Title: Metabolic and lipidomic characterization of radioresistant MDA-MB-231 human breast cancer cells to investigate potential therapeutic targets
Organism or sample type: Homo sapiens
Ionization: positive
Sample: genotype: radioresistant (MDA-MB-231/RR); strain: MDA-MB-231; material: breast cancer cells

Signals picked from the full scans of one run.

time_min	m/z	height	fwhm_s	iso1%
1.02	825.0	2.1e4	8	-
1.02	778.3	2.0e4	4	-
1.02	1071.6	2.0e4	8	71
1.02	836.4	1.8e4	8	-
1.02	1041.2	1.8e4	3	-
1.03	612.3	3.4e4	6	-
1.03	797.8	2.8e4	5	-
1.03	1037.7	2.6e4	2	98
1.03	1040.8	1.9e4	2	-
1.03	730.4	1.9e4	4	-
1.03	847.4	1.9e4	1	-
1.03	1007.6	1.8e4	1	-
1.03	522.3	2.6e4	4	-
1.03	565.2	2.3e4	9	-
1.03	582.8	2.2e4	3	-
1.03	693.2	2.0e4	5	-
1.03	642.5	1.9e4	1	-
1.03	704.9	1.8e4	3	-
1.03	679.7	1.6e4	2	-
1.03	579.3	3.5e4	4	-
1.03	1036.2	3.0e4	6	-
1.03	730.7	2.3e4	2	62
1.03	624.1	2.3e4	5	-
1.03	537.1	2.2e4	4	-
1.03	533.3	2.0e4	5	-
1.03	1169.2	1.9e4	3	-
1.03	827.6	1.8e4	6	-
1.03	633.4	2.5e4	2	-
1.03	590.8	2.0e4	4	-
1.03	1043.2	1.9e4	4	-
1.03	812.8	1.8e4	5	-
1.03	837.0	1.6e4	2	-
1.03	747.5	1.6e4	3	-
1.04	785.6	3.5e4	3	-
1.04	575.9	2.7e4	4	-
1.04	607.0	2.6e4	1	-
1.04	485.0	2.5e4	8	-
1.04	613.1	2.2e4	7	-
1.04	718.6	2.1e4	2	-
1.04	766.5	2.1e4	3	-
